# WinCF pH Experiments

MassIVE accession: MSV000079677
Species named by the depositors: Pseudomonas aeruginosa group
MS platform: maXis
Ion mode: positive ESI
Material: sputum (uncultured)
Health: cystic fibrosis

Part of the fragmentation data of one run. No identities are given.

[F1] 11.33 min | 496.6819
 ProductMz     height
---------------------
   95.1132          5
  125.1654          3
  137.8907          3
  165.0640          3
  268.2054          3
  300.3614          2
  326.6647          3
  347.8375          2
  362.8343          3
  375.3268          3
  414.4576          3
  443.8339          3
  449.5187          4
  465.0395          3
  468.1486          3
  478.6618         15
  479.6660          8
  492.2821          3
  494.7022         98
  496.6836        100

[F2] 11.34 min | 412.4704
 ProductMz     height
---------------------
   99.1194         11
  125.1053          8
  140.1103          8
  140.1809         10
  146.1367          8
  158.1986          9
  170.1496          9
  171.1625         11
  172.2149          6
  174.1430          9
  187.2371         10
  201.1683          8
  237.2567         12
  244.8557          8
  268.2445          6
  288.1769          5
  296.2377          6
  311.2144          7
  317.2654          7
  321.3685          7
  336.3873          8
  343.3103          5
  343.3582          9
  349.4337          7
  349.9430          5
  351.4172          6
  393.3672          9
  410.3355          8
  410.4182         11
  412.4719        100

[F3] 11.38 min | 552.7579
 ProductMz     height
---------------------
   95.1130         24
  163.0470         22
  233.0491         21
  244.8054         26
  264.2086         24
  282.2572         20
  282.3535         67
  311.3779         67
  385.4652         20
  464.6512         24
  482.6658         32
  483.6637         26
  492.6776         54
  493.6922         38
  510.7097         22
  531.1292         23
  534.7000         55
  535.7157         26
  536.7151         34
  550.7394         94
  550.7800        100
  550.8463         23
  552.7593         48

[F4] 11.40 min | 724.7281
 ProductMz     height
---------------------
   95.1111         13
  104.9095         14
  105.0948         23
  109.1333         15
  111.1499         14
  133.1358         25
  135.1126         14
  163.1918         13
  164.0515         25
  171.1675         15
  184.1223         95
  188.1664         15
  203.2322         22
  269.3081         16
  279.3474         60
  291.9586         14
  337.3633         18
  337.4122         13
  339.3808         19
  340.3803         19
  351.9611         16
  361.2904         15
  361.3735        100
  361.4244         14
  362.3771         33
  363.3924         40
  364.3585         33
  364.3956         26
  441.3541         14
  460.4117         13
  482.6650         23
  510.7076         24
  543.6443         19
  627.7098         17
  667.6627         13
  685.6155         16

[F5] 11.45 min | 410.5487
 ProductMz     height
---------------------
   74.9476         27
   97.1265         16
  104.1211         26
  115.0454         19
  120.1261         26
  120.1632         28
  121.1305         19
  124.1245         21
  130.1539         21
  137.1667         20
  140.1846         29
  147.1237         33
  149.0664         17
  152.1624         20
  158.1977        100
  159.2009         69
  172.2205         21
  176.1478         26
  186.2368         23
  187.2352         15
  191.1592         24
  214.2731         18
  240.2980         23
  251.2650         16
  257.0650         20
  270.2997         21
  300.1927         21
  343.3140         28

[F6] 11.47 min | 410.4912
 ProductMz     height
---------------------
   90.9910          8
  109.1184          9
  135.1378          7
  139.1651          7
  140.9035          9
  149.0066          8
  149.1134          8
  151.0153          7
  153.0792         13
  158.1763         69
  159.1783         17
  165.1788          8
  172.1912         14
  176.1891          9
  186.2121          8
  193.2185          7
  199.1995         10
  201.1401          7
  223.1255          8
  224.2107         10
  231.2059          7
  242.2744         10
  250.1816         12
  256.2965         17
  280.2347          7
  282.3518         10
  284.2490         10
  293.0808          7
  303.0574          8
  307.3045          9
  363.2152          8
  390.4707          7
  392.4806          7
  393.4855          9
  406.9227          8
  410.4907        100

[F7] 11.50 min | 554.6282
 ProductMz     height
---------------------
  165.1971          6
  179.2077          7
  226.2867          7
  229.2699          6
  230.2642          6
  237.2762          5
  238.2894          9
  250.2876         15
  251.2934          7
  252.3053         12
  254.3176         36
  256.2968          9
  258.9069          5
  263.3172          6
  264.3043        100
  265.3069         19
  268.2949          6
  268.3349         10
  269.3044          5
  269.3368          5
  270.3141         33
  271.3182          9
  278.3297          8
  282.3200         15
  282.3538         41
  283.3134          8
  284.3056          6
  284.3380         10
  285.3246          7
  296.3688          7
  298.3507         19
  311.3368         22
  520.6534         13
  551.6706          6
  552.6794         17
  554.6247         32

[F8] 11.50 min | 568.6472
 ProductMz     height
---------------------
  119.1095         11
  125.0983         12
  142.1764         10
  157.1122         11
  165.1869         11
  173.0948         11
  175.1329         10
  212.2687         11
  231.2064         13
  240.2998         19
  241.0203         10
  241.3052         10
  254.3151         21
  256.2992         13
  264.3020         17
  268.3351         29
  279.2458         15
  281.3345         11
  282.3541        100
  283.3230         12
  284.3321         46
  286.3450         11
  299.3217         11
  300.3307         16
  312.3614         11
  315.3372         11
  512.6747         13
  520.6559         32
  521.6594         10
  548.6568         12
  565.5600         14
  565.7264         15
  566.5632         19
  566.6993         30
  566.9218         12
  568.6435         14

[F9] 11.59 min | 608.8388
 ProductMz     height
---------------------
   93.0926         35
   97.1289         40
  100.1397         41
  109.1314         36
  133.1242         31
  138.1645         34
  158.1955         42
  214.1103         43
  216.8067         34
  239.1693         45
  251.1968         33
  277.2944         37
  333.3329         38
  335.0519         43
  339.3853         47
  349.2977         42
  369.4473         39
  370.1660         47
  420.3447         36
  480.6732         31
  482.6546         34
  492.6840         48
  517.9243         52
  520.7321         54
  520.8103         52
  523.7429         33
  538.7490         57
  548.8954         35
  552.7308         32
  575.6700         37
  590.7832        100
  606.8691         52
  606.9648         37
  608.8430         68

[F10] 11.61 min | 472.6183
 ProductMz     height
---------------------
   95.0747         42
   97.1287         35
  109.1321         29
  116.1122         38
  123.1279         41
  147.1554         41
  177.0703         28
  179.2249         27
  197.1373         33
  204.0893         28
  215.1847         46
  221.2578         66
  228.2647         39
  253.1062         30
  256.0212         45
  268.1573         45
  291.3079         28
  316.1871         39
  336.4137         28
  340.4148         61
  341.2735         31
  358.4313         33
  404.3981         30
  427.4249         30
  469.2000         27
  469.6723        100
  470.4626         62
  470.6539         51
  470.6901         34

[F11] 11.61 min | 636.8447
 ProductMz     height
---------------------
   64.0862         46
   96.1165         49
  113.1261         46
  149.1736         43
  199.2223         39
  226.2388         51
  229.2690         59
  240.1691         56
  251.1428         45
  283.3432         43
  285.1450         50
  289.0389         39
  297.2350         46
  334.2839         57
  365.3997         43
  385.2603         43
  466.6584         49
  482.6682         41
  493.9168         45
  510.6985         60
  520.8094         64
  522.7349         39
  538.7693         44
  581.7572         39
  618.8262         80
  619.8300         87
  633.6555         44
  634.8922        100
  636.8389         57

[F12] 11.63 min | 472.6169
 ProductMz     height
---------------------
   87.0666         46
   97.1030         58
  116.1062         52
  123.1518         61
  124.1311         43
  132.1391         35
  133.0273         50
  149.0178         50
  177.1069         39
  190.1682         54
  191.0795         39
  227.1241         57
  239.2266         36
  241.1708         39
  251.1074         49
  252.2997         46
  293.2852         40
  303.1968         48
  327.3154         36
  338.3810         36
  341.4085         39
  358.4397         47
  359.4190         47
  411.2300         50
  413.4139         44
  429.4555         43
  469.6732         92
  469.7759         67
  469.8880         42
  470.4095         46
  470.5620         39
  470.6777        100

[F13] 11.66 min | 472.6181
 ProductMz     height
---------------------
   85.9462         31
  116.1034         31
  163.1491         44
  188.1397         23
  194.1866         41
  217.2219         26
  228.2644         36
  252.3000         39
  278.2113         23
  340.4178         20
  358.4289         29
  359.4383         27
  375.4313         26
  383.3189         26
  383.3656         28
  417.3813         31
  427.3545         27
  452.8892         33
  460.3234         24
  469.6712        100
  470.4464         22
  470.6796         72

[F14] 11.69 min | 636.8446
 ProductMz     height
---------------------
  111.1473         21
  124.1226         26
  125.1024         25
  125.1635         20
  133.1217         25
  169.2050         30
  171.1994         21
  254.1860         22
  268.2616         21
  337.3635         54
  367.6645         31
  374.7774         26
  453.7662         21
  461.4894         23
  478.6654         25
  482.6671         59
  512.7246         21
  520.7244         58
  524.6914         23
  579.7548         24
  582.7808         27
  610.1027         20
  618.8267        100
  619.8331         91
  621.8259         26
  621.9003         29
  634.5568         31
  634.8994         52
  636.8427         32

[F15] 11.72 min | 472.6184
 ProductMz     height
---------------------
  116.1044         21
  125.1323         16
  140.1506         15
  144.1682         26
  161.1419         18
  165.1539         16
  177.1629         22
  193.0692         21
  229.1998         23
  260.3175         16
  269.2229         20
  277.2906         17
  279.1542         15
  283.3551         15
  287.2470         19
  291.2807         17
  312.9221         16
  313.1402         18
  335.3461         20
  346.0054         24
  358.4367         20
  376.3530         16
  390.4479         15
  415.4994         17
  427.4496         19
  435.6971         20
  460.9171         16
  469.4971         21
  469.6732        100
  469.7901         18
  470.6593         41

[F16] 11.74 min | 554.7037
 ProductMz     height
---------------------
  116.0476         18
  133.1213         19
  203.1044         17
  213.1882         17
  270.2932         16
  281.7804         16
  282.0140         21
  283.3383         24
  311.3821         50
  312.3830         36
  483.6756         16
  492.6819         36
  493.6824         17
  506.7131         22
  520.7194         24
  521.7350         17
  534.7067         83
  535.7209         16
  535.8923         17
  538.7356         17
  551.7807         44
  552.7537         30
  554.7034        100

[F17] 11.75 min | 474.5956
 ProductMz     height
---------------------
  107.0976         78
  108.1060         90
  111.1197         69
  113.0497         64
  116.0990         90
  124.1242         81
  165.1636         75
  166.1451         72
  177.1465         60
  191.2278         63
  193.1847         84
  200.1179         67
  206.1358         76
  223.1568         85
  265.3349         96
  267.1872         72
  292.2919         85
  332.2941         84
  337.2957         63
  342.4193         75
  362.2134         51
  370.1337         58
  380.8003        100
  391.4374         73
  405.3970         64
  408.3605         64
  413.3614         69
  427.3785         72
  427.4196         85
  429.4870         84
  431.4570         67
  444.7347         61
  470.4397         57
  472.5463         69

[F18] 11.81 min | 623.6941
 ProductMz     height
---------------------
  110.0537         11
  122.0624          8
  124.1224          9
  133.1261         11
  159.0163          7
  173.1242         10
  175.1416          8
  177.1680          8
  213.2236         10
  257.0367          8
  264.3324         11
  284.3484         15
  309.2120          8
  319.3514          8
  326.3922         10
  336.3878          8
  341.4164          8
  363.2439          8
  387.2368          9
  464.6973          8
  492.6827         15
  493.6865          9
  494.2122          8
  520.7274         22
  521.5894          8
  521.7195          9
  523.7847          9
  539.7566          9
  568.8107          8
  621.8378          8
  621.8785         10
  623.6968        100

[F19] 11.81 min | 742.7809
 ProductMz     height
---------------------
  125.0332          7
  135.0390          6
  147.0217         12
  164.0580          6
  184.1235        100
  184.1564          8
  219.1806          6
  265.3257          9
  307.2644          6
  328.1437          7
  341.3870          6
  393.3322          7
  464.4744          6
  466.6625         18
  467.6681         24
  467.7407          8
  482.6563          6
  493.6909          6
  499.7567          6
  508.5189          6
  523.7529          6
  527.3534          7
  537.6740          7
  562.8049          8
  601.6873          6
  603.4661          6
  603.6987          9
  605.7169         35
  623.6754          6
  677.8063          6
  681.6678          6
  683.6600          7
  683.6968         16
  739.9810          7
  740.9709          8
  742.7877          6

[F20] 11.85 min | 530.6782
 ProductMz     height
---------------------
   95.1118         14
  108.1129         11
  121.1006         14
  123.1525          9
  135.0350         13
  137.1478         12
  151.1351         11
  167.0633         12
  177.1635          8
  179.1909         10
  204.1326          9
  213.1982         12
  273.1820         13
  283.1620         13
  287.1435         10
  306.2839         13
  325.3206         15
  350.3543         12
  373.9246          9
  389.4129          8
  467.6698         11
  482.5108         11
  484.5348          8
  487.5107          8
  488.4550          9
  513.6764          9
  526.4755         12
  527.6891          8
  527.9221         16
  528.5435         10
  528.6984        100
  528.9138          9
  530.6854         36

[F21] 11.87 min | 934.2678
 ProductMz     height
---------------------
  157.1671          3
  216.9823          3
  261.9983          4
  283.0813          3
  328.3140          3
  361.3719          3
  376.2419          3
  399.3931          4
  446.6633          3
  447.4493          3
  466.6693          9
  467.6588          3
  478.6728          3
  480.6889         18
  481.5192          3
  481.6922         10
  482.5144          3
  482.6656        100
  483.3095          3
  483.6667         46
  483.7534          3
  484.2375          3
  484.6761          8
  485.6573          3
  486.5448          4
  508.7655          4
  518.6304          4
  522.7432          4
  623.3943          3
  627.7103          3
  652.8313          3
  677.2081          3
  694.7342          3
  697.8608          3
  796.7517          3
  879.9862          4

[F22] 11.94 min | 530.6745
 ProductMz     height
---------------------
  112.1049          8
  133.1258          9
  140.1457          8
  150.1462         10
  165.1332          8
  167.1499         10
  168.1693          8
  245.1796          7
  247.2815          8
  260.2434         11
  263.2023          8
  272.3204          9
  282.3483          8
  301.2151         11
  339.2487          8
  359.3026          8
  360.7172          9
  387.3541         10
  387.4363          8
  392.4849          8
  426.3974         14
  503.9474          8
  512.6066         11
  512.6741          9
  526.3129          8
  527.7277         17
  528.5764          8
  528.6972        100
  530.6772         62

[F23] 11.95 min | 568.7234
 ProductMz     height
---------------------
   67.0901         26
   74.9132         31
  123.1503         24
  132.0068         25
  133.0343         25
  146.1224         24
  236.2982         46
  284.9230         25
  300.3709         35
  309.3833         28
  481.7751         26
  508.6881         47
  509.6921         29
  510.6971        100
  511.7075         64
  512.6921         32
  519.6864         26
  520.7203         69
  530.6724         52
  547.9347         28
  549.6973         32
  566.7795         33
  568.7216         59

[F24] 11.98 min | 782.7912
 ProductMz     height
---------------------
  120.9972         16
  121.1380          8
  147.0221         20
  148.1601          9
  148.9719          9
  149.0667          8
  184.1234        100
  185.1277          8
  187.1946          8
  192.2384         10
  206.9532          8
  215.2135          9
  219.1276         10
  275.2019          8
  276.3177          9
  315.3635         11
  340.3848         18
  344.3908          8
  349.3374          9
  361.3620          8
  365.4060          8
  373.3310          9
  376.1943          9
  387.4049         14
  389.4146         14
  390.4316         16
  392.3914         15
  420.4359         12
  466.6631         15
  482.6625         18
  500.4545         11
  509.6888          9
  725.7082         11
  737.9109          8
  779.9857          9
  782.7990         13

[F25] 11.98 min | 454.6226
 ProductMz     height
---------------------
  140.1807         71
  155.1835         77
  156.1782         50
  200.2552        100
  200.7819         45
  202.1137         45
  212.1963         58
  231.1866         44
  254.3148         66
  310.3448         51
  315.2356         53
  317.1764         55
  331.3955         46
  361.3697         48
  452.8710         56

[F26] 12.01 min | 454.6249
 ProductMz     height
---------------------
   95.1114         57
  109.1317         43
  124.1201         49
  133.1329         54
  151.0879         41
  163.0450         46
  169.0934         43
  187.0912         55
  200.2562        100
  203.2378         45
  220.8171         49
  226.0590         47
  418.4908         43
  419.5041         43
  433.0861         55
  446.2165         49
  452.3224         66

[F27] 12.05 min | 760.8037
 ProductMz     height
---------------------
  111.0198          8
  124.1052          8
  125.0283          7
  151.1228          7
  164.0579          8
  174.8031          8
  175.2003          7
  176.1119          7
  184.1247        100
  185.1272         18
  191.2345         11
  235.0767          7
  251.1499          7
  254.2184         14
  264.8542          8
  279.1584          6
  286.3456          6
  291.3495          7
  337.3781          8
  353.3711          7
  363.3516          8
  419.2699          8
  466.6678         13
  482.6653         25
  482.7466          7
  484.6617          6
  508.6895         14
  508.7225          7
  508.7291          8
  522.6047          7
  523.7552         11
  574.6536          7
  576.7160          6
  580.7717          9
  605.7076          7
  758.8018          9

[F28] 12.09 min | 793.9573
 ProductMz     height
---------------------
  119.0984          8
  133.1027         11
  152.9144          7
  164.0327         10
  165.0409          7
  165.1942          6
  184.0978         83
  185.1037          6
  209.1547          6
  226.9815          9
  282.2216          6
  283.2076          6
  301.2882          7
  321.3520          7
  401.3918          6
  455.5578          6
  489.3022          6
  495.4778          6
  508.6141        100
  508.6818          8
  509.6159         39
  509.7119          8
  522.6644          7
  522.7285          6
  524.5344          6
  524.6801          6
  537.6686          6
  539.6895          7
  588.6102          6
  605.6446          8
  606.6331          6
  607.6512          6
  650.6056          7
  666.5711         10
  791.5212          6
  791.7394          8

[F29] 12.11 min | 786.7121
 ProductMz     height
---------------------
   62.0315          7
  110.0841          6
  124.1037          7
  125.0145          6
  125.1012          8
  147.0055          5
  184.0981        100
  185.1049         13
  193.1302          6
  208.0265         11
  245.0953          6
  265.2915          5
  275.2324          6
  277.2545          7
  279.1643          6
  279.2274          7
  280.2914          6
  281.0608          7
  281.2608          7
  508.6102          7
  508.7117          5
  522.4333          7
  523.6641          6
  523.7291          5
  588.5879          7
  597.5551          6
  600.5961          6
  603.6138          6
  605.6288          7
  643.5770          6
  667.6072          9
  668.6359          5
  723.5766          5
  725.6631          6
  727.6638          6
  729.6117          6

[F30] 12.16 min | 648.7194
 ProductMz     height
---------------------
  102.0822          5
  119.1159          5
  122.0804          5
  123.0972          5
  123.1391          5
  124.1028          6
  140.1120          5
  143.1079          4
  143.1448          4
  149.1549          6
  177.1352          5
  212.2511          7
  214.0971          4
  219.1557          5
  252.3055          9
  263.2910          9
  263.3267          6
  264.2339          8
  264.3041        100
  265.3084         17
  266.3019          5
  282.3179         31
  283.3230          5
  325.3344          5
  337.1431          5
  524.6761          5
  532.2483          5
  580.5726          5
  588.6160          6
  589.6138          5
  599.6224          5
  612.6899          5
  630.7060          7
  634.7070          5
  646.5865          4
  646.6398          5

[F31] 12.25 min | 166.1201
 ProductMz     height
---------------------
   92.0599          8
   95.0844          6
   96.0795          5
  104.0660          5
  107.0749         15
  108.8778          7
  108.9193          6
  109.0998          9
  115.0251          5
  121.0853          9
  122.0948          6
  123.1031          8
  124.1043        100
  124.1404          6
  125.1048         14
  126.0280         10
  126.1083          5
  126.1418          4
  133.1487          6
  148.1079          7

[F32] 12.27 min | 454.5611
 ProductMz     height
---------------------
   74.9579         21
   97.0799         26
  135.1335         20
  139.1069         29
  139.1399         26
  165.1103         23
  173.0975         20
  176.1420         22
  187.0596         21
  189.0663         26
  198.2482         44
  200.2273         43
  216.2611         24
  226.2838         86
  227.1618         18
  228.2616         24
  230.2811         79
  254.3202        100
  256.2966         46
  256.9754         30
  258.3160         39
  274.2445         19
  282.3510         42
  286.3498         41
  301.3545         20
  313.3672         23
  339.0662         20
  355.2624         20
  373.4290         27
  375.7451         24
  414.3520         22
  436.4331         18
  441.2638         19
  452.0060         22

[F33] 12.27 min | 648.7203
 ProductMz     height
---------------------
   95.1059          3
  107.1023          3
  123.0908          3
  133.1030          3
  137.1491          3
  138.1198          5
  139.1045          3
  139.1491          3
  139.8911          3
  143.8809          3
  144.9319          3
  148.1226          3
  149.1551          3
  207.0103          3
  211.2448          3
  252.3066         11
  253.3017          4
  254.3024          3
  258.8174          3
  264.3040        100
  265.3084         15
  266.3149          4
  282.3174         30
  282.3519          8
  283.3211          6
  284.3336          5
  286.3449          3
  347.3116          3
  349.2035          3
  520.6495          3
  538.6644          3
  600.6832          3
  612.7012          4
  614.7050          3
  630.7188          4
  631.7537          3

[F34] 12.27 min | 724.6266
 ProductMz     height
---------------------
  164.1385         16
  184.0980         58
  206.9272         18
  213.1393         16
  215.1575         24
  216.1325         19
  217.1624         19
  219.1737         20
  266.3259         17
  269.2691         20
  307.3542         21
  338.2212         25
  361.3228        100
  362.3309         49
  364.3103         46
  364.3527         23
  385.3077         16
  390.3392         35
  392.3506         17
  410.2952         18
  436.9233         16
  467.3920         17
  484.3539         18
  583.5870         35
  586.5907         17
  591.6064         31
  598.5820         17
  612.5580         19
  635.5947         17
  666.5748         23
  685.5438         16
  720.7453         18
  720.9127         19
  721.6896         16
  722.6804         17
  724.6310         47

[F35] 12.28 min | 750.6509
 ProductMz     height
---------------------
   97.0799         11
  119.1074         11
  120.9818         15
  131.1311         12
  133.1030          9
  147.1365         11
  164.0294         40
  181.1176          9
  184.0978        100
  185.1014         16
  204.2112         10
  222.2599         10
  240.1201         12
  240.2618         10
  249.2932         16
  269.2657         24
  280.3120         12
  285.2661         11
  289.3297         16
  308.3552         11
  361.3251         36
  387.3525         24
  389.3560         12
  390.3326         14
  429.3481         10
  468.5660          9
  508.6204         14
  522.6707         14
  538.6753         10
  606.6409         18
  617.5930         12
  733.6459         10
  746.9604         14
  747.0540         13
  747.7948         10
  747.9575         29

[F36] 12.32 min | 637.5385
 ProductMz     height
---------------------
  119.0820         11
  131.0673         12
  254.2844         12
  262.9645         12
  265.2516         13
  267.2821         10
  268.2953         28
  269.2971         10
  282.3119         27
  335.1794         12
  339.2787         19
  343.1598         10
  351.2005         13
  371.3553         10
  396.2318         10
  466.5491         14
  482.5292         14
  484.5418         11
  493.5576         10
  508.5445         58
  509.5512         37
  510.5608         13
  510.6205         10
  510.8136         10
  511.5620         11
  520.5838         12
  522.4703         11
  524.5897         12
  538.5876         11
  580.5975         10
  582.6260         17
  603.5291         16
  634.7311         23
  635.4305         13
  635.7212         12
  637.5355        100

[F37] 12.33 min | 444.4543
 ProductMz     height
---------------------
  109.1049          5
  111.0575          5
  123.0823          5
  124.0946          7
  125.0706          4
  132.0979          7
  145.1031          5
  162.1049          5
  165.1664          4
  166.1052          5
  216.9124          6
  219.1048          6
  256.2803          3
  287.1463          6
  289.2148          5
  343.2187          5
  346.1045          5
  351.2862          4
  383.2315          4
  389.2240          4
  399.2209          5
  400.3536          4
  403.3621          5
  442.4429          3
  442.4722          5
  442.5182          5
  444.4573        100

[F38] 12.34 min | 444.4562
 ProductMz     height
---------------------
   95.0867          6
  104.9863          4
  117.0904          9
  120.0818          8
  125.0883          3
  147.0538          5
  148.1139          5
  157.0280          7
  167.1032          6
  177.1158          7
  240.2650          4
  243.1358          3
  247.2475          3
  267.9583          4
  307.1785          4
  317.1452          7
  323.0345          6
  324.3541          5
  325.2856          3
  326.1788          7
  331.1736          4
  375.2108          4
  377.1732          6
  389.2159          5
  389.3453          5
  397.3085          4
  399.2802          4
  430.4581          5
  441.4815          6
  442.4886          5
  444.4555        100

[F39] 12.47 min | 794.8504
 ProductMz     height
---------------------
   95.0825         10
  139.0844         10
  164.0384         13
  165.1222         10
  184.0141         11
  184.0724         78
  184.1003         10
  185.0753         16
  186.1260         12
  211.9892         12
  253.1448          9
  286.2616         13
  287.3235         10
  291.2256          9
  335.3344         12
  466.5352         14
  505.9306         11
  508.3837         10
  508.5430        100
  508.6212         11
  509.5452         46
  510.5493         18
  514.3530         10
  518.9299          9
  522.5887         14
  523.6033         29
  606.5493         14
  653.5687         17
  670.6196         15
  709.3651         21
  709.4004         20
  710.3696         24
  711.3767         16
  712.3835         17
  791.5402         13
  794.8491         28

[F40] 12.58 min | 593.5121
 ProductMz     height
---------------------
  109.1013         13
  148.9498         13
  151.1167         10
  226.2532         11
  240.1389         12
  254.2836         47
  255.2903         20
  258.2873         15
  268.3006         33
  268.3318         10
  269.2975         20
  270.2750         24
  281.7923         10
  282.3148         54
  283.3233         13
  284.2955         16
  296.3300         10
  332.0969         11
  464.5181         20
  465.5090         10
  466.5260         16
  482.5198         25
  492.5466         16
  497.5268         11
  510.5545         19
  521.5847         10
  536.5877         13
  538.5934         14
  539.6050         16
  543.5798         12
  566.0101         11
  576.6096         13
  590.6265         36
  590.6705         10
  591.6251         12
  593.5120        100
